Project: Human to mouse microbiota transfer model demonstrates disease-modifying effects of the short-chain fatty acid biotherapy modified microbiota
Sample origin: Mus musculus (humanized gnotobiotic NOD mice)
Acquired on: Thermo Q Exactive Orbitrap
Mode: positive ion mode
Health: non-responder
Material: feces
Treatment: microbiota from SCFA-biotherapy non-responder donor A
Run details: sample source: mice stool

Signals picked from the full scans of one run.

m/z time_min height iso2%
257.1019 6.01 1.2e6 -
276.1224 6.01 1.1e6 -
296.1128 6.03 3.5e6 -
244.1183 6.03 3.0e6 -
242.1025 6.03 2.9e6 -
174.0765 6.03 2.7e6 -
354.1540 6.03 2.5e6 -
252.0868 6.03 2.4e6 -
398.1444 6.03 1.8e6 -
183.0656 6.03 1.6e6 -
428.1555 6.03 1.6e6 -
229.1184 6.03 1.5e6 -
286.1411 6.03 1.2e6 -
207.0657 6.03 1.1e6 -
281.0914 6.04 2.6e6 -
271.1301 6.04 2.3e6 -
100.0866 6.04 1.1e6 -
398.1811 6.04 1.1e6 -
233.1499 6.06 3.6e6 -
224.0921 6.06 2.5e6 -
290.1129 6.06 1.4e6 -
248.1032 6.06 1.3e6 -
281.1141 6.06 1.1e6 -
140.0708 6.07 2.2e6 -
211.1080 6.07 2.1e6 -
314.1227 6.07 2.1e6 -
130.0865 6.07 2.0e6 -
190.1078 6.07 1.9e6 -
356.1703 6.07 1.2e6 -
310.1646 6.07 1.2e6 -
254.1026 6.09 4.6e6 -
326.1584 6.09 3.9e6 -
151.0968 6.09 2.8e6 -
295.1288 6.09 2.4e6 -
241.1180 6.09 1.9e6 -
220.1184 6.09 1.7e6 -
250.1076 6.09 1.6e6 -
367.1010 6.09 1.0e6 -
344.1698 6.09 1.0e6 -
270.0976 6.10 4.1e6 -
172.0972 6.10 2.9e6 -
199.1446 6.10 2.9e6 -
260.1133 6.10 2.2e6 -
255.0657 6.10 1.8e6 -
203.0919 6.10 1.4e6 -
299.1602 6.10 1.2e6 -
231.1343 6.10 1.2e6 -
217.0714 6.10 1.1e6 -
254.1386 6.10 1.1e6 -
156.0658 6.12 2.3e6 -
351.1680 6.12 1.6e6 -
357.1660 6.12 1.1e6 -
365.1437 6.12 1.0e6 -
186.0766 6.13 4.4e6 -
216.0871 6.13 1.3e6 -
168.1234 6.13 1.3e6 -
271.1122 6.15 2.4e6 -
271.0420 6.15 1.2e6 -
176.0922 6.15 1.1e6 -
198.0767 6.16 2.4e6 -
170.0815 6.16 2.3e6 -
141.1137 6.16 1.6e6 -
358.1493 6.16 1.4e6 -
325.1394 6.16 1.2e6 -
110.0602 6.16 1.1e6 -
195.0657 6.16 1.1e6 -
225.0764 6.18 3.3e6 -
271.1291 6.18 2.1e6 -
197.0926 6.18 1.3e6 -
190.0504 6.18 1.2e6 -
154.0866 6.20 1.5e6 -
100.0785 6.20 1.5e6 -
238.1287 6.21 1.8e6 -
322.1441 6.21 1.3e6 -
118.0864 6.21 1.2e6 -
214.1079 6.23 3.5e6 -
270.1336 6.23 2.3e6 -
285.1572 6.23 2.0e6 -
338.1389 6.23 1.2e6 -
100.0645 6.24 1.1e6 -
309.0375 6.27 3.3e6 -
188.0922 6.27 2.0e6 -
204.1235 6.27 1.5e6 -
246.1340 6.27 1.4e6 -
214.1183 6.27 1.1e6 -
218.1028 6.30 1.6e6 -
130.1593 6.32 1.2e6 -
227.1028 6.36 5.2e6 -
237.0871 6.38 1.7e6 -
124.0759 6.39 1.1e6 -
212.1041 6.42 1.4e6 -
240.0693 6.69 1.0e6 -
199.1082 6.70 1.5e6 -
271.1296 6.75 1.9e6 -
290.1123 6.78 1.0e6 -
564.1401 6.79 2.0e6 -
274.1011 6.79 1.4e6 -
182.0806 6.81 3.8e6 -
254.1504 6.81 1.4e6 -
452.1539 6.81 1.4e6 -
271.1059 6.81 1.4e6 -
290.1247 6.81 1.1e6 -
334.0900 6.82 1.3e6 -
295.0808 6.88 1.5e6 -
186.0939 6.90 1.4e6 -
218.0928 6.98 1.8e6 -
134.0814 6.98 1.4e6 -
124.0395 7.04 1.5e6 -
276.1961 7.25 1.8e6 -
452.3224 7.48 1.6e6 -
144.9825 7.51 3.1e6 -
146.9807 7.51 1.4e6 -
255.0659 7.53 1.4e6 -
195.1233 7.53 1.2e6 -
325.1553 7.53 1.1e6 -
395.1611 7.53 1.0e6 -
245.1865 7.55 1.7e6 -
231.1708 7.56 3.9e6 -
597.3643 7.56 1.8e6 -
428.2658 7.56 1.5e6 -
518.3497 7.56 1.4e6 -
495.1295 7.56 1.2e6 -
623.2815 7.56 1.1e6 -
595.3503 7.58 4.9e6 -
362.2543 7.58 2.8e6 -
348.1445 7.58 2.1e6 -
235.0605 7.58 2.0e6 -
586.3424 7.58 1.1e6 -
603.3029 7.58 1.1e6 -
281.0924 7.59 4.1e6 -
355.1864 7.59 2.2e6 -
498.3254 7.59 2.1e6 -
639.3247 7.59 1.9e6 -
453.8459 7.59 1.8e6 -
621.3141 7.59 1.7e6 -
563.1389 7.59 1.5e6 -
309.2066 7.59 1.4e6 -
293.2116 7.59 1.4e6 -
165.0551 7.59 1.0e6 -
496.3406 7.61 4.4e6 -
701.4937 7.61 2.5e6 -
389.1717 7.61 1.9e6 -
524.3720 7.61 1.7e6 -
304.1188 7.61 1.7e6 -
512.2049 7.61 1.2e6 -
406.1498 7.61 1.1e6 -
482.3246 7.61 1.0e6 -
243.0869 7.62 4.2e6 -
336.1440 7.62 3.2e6 -
396.1293 7.62 1.8e6 -
426.1766 7.62 1.7e6 -
428.1561 7.62 1.1e6 -
327.1566 7.64 2.7e6 -
351.1544 7.64 2.7e6 -
308.1489 7.64 2.5e6 -
473.2137 7.64 2.4e6 -
394.1493 7.64 2.1e6 -
425.1935 7.64 1.9e6 -
384.1650 7.64 1.8e6 -
301.1187 7.64 1.6e6 -
422.1448 7.64 1.5e6 -
466.1724 7.64 1.5e6 -
431.2151 7.64 1.5e6 -
238.1290 7.64 1.4e6 -
410.1452 7.64 1.3e6 -
377.1355 7.64 1.3e6 -
362.1439 7.64 1.3e6 -
401.1696 7.64 1.2e6 -
421.1632 7.64 1.2e6 -
407.1820 7.64 1.2e6 -
392.1350 7.64 1.1e6 -
332.1136 7.64 1.1e6 -
340.1379 7.65 4.3e6 -
450.1779 7.65 3.8e6 -
300.1435 7.65 3.8e6 -
306.1337 7.65 3.8e6 -
288.2902 7.65 3.4e6 -
364.1389 7.65 3.3e6 -
279.1346 7.65 3.2e6 -
338.1606 7.65 2.8e6 -
302.3059 7.65 2.8e6 -
263.1396 7.65 2.8e6 -
266.1243 7.65 2.6e6 -
350.1232 7.65 2.3e6 -
408.1654 7.65 2.3e6 -
350.2087 7.65 2.1e6 -
345.1174 7.65 2.1e6 -
317.1138 7.65 2.1e6 -
380.1714 7.65 2.0e6 -
332.1983 7.65 2.0e6 -
268.1305 7.65 1.9e6 -
347.1606 7.65 1.8e6 -
398.1819 7.65 1.8e6 -
423.1781 7.65 1.7e6 -
345.1447 7.65 1.6e6 -
356.1704 7.65 1.6e6 -
307.1662 7.65 1.6e6 -
299.1606 7.65 1.6e6 -
424.1611 7.65 1.5e6 -
168.1137 7.65 1.5e6 -
